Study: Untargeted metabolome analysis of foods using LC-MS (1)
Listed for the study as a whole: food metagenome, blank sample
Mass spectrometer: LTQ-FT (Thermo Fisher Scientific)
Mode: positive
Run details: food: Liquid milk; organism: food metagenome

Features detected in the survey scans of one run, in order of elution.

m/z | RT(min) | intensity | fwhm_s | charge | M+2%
552.563 | 36.29 | 6.3e4 | 21 | 2 | -
599.282 | 36.38 | 7.6e5 | 21 | 2 | -
642.824 | 36.38 | 6.2e5 | 21 | 2 | -
698.116 | 36.45 | 7.8e4 | 20 | - | -
618.081 | 36.45 | 7.3e4 | 20 | - | -
1002.240 | 36.63 | 2.9e5 | 16 | - | -
1001.989 | 36.63 | 2.8e5 | 16 | 2 | -
801.991 | 36.63 | 2.6e5 | 16 | - | -
801.790 | 36.63 | 2.5e5 | 16 | - | -
802.192 | 36.63 | 2.1e5 | 26 | - | -
384.723 | 36.63 | 1.6e5 | 21 | 2 | -
1002.741 | 36.63 | 1.5e5 | 31 | - | -
1001.739 | 36.63 | 1.4e5 | 16 | - | -
802.392 | 36.63 | 1.3e5 | 16 | - | -
801.590 | 36.63 | 1.2e5 | 31 | 1 | -
769.687 | 36.72 | 7.8e4 | 22 | 3 | -
553.717 | 36.81 | 2.3e5 | 27 | - | -
553.918 | 36.81 | 1.8e5 | 27 | - | -
553.516 | 36.81 | 1.4e5 | 27 | 1 | -
691.894 | 36.81 | 9.6e4 | 27 | 2 | -
554.118 | 36.81 | 9.4e4 | 27 | - | -
691.643 | 36.81 | 8.4e4 | 21 | 2 | -
642.346 | 36.81 | 6.2e4 | 22 | - | -
693.826 | 36.81 | 6.1e4 | 16 | 2 | -
696.157 | 36.90 | 2.6e5 | 21 | - | -
696.357 | 36.90 | 2.4e5 | 21 | - | -
696.558 | 36.90 | 1.4e5 | 21 | - | -
695.956 | 36.90 | 1.4e5 | 21 | - | -
737.375 | 36.90 | 1.0e5 | 16 | - | -
884.849 | 36.90 | 1.0e5 | 16 | - | -
737.541 | 36.90 | 9.3e4 | 16 | - | -
633.292 | 36.90 | 8.6e4 | 16 | 3 | -
869.946 | 36.90 | 7.8e4 | 21 | 2 | -
885.048 | 36.90 | 7.7e4 | 16 | - | -
782.366 | 36.90 | 7.6e4 | 16 | - | -
870.191 | 36.90 | 6.3e4 | 21 | - | -
1022.479 | 37.08 | 1.6e5 | 17 | - | -
817.783 | 37.08 | 9.2e4 | 17 | - | -
712.832 | 37.08 | 6.4e4 | 17 | - | -
596.292 | 37.45 | 3.5e5 | 16 | 2 | -
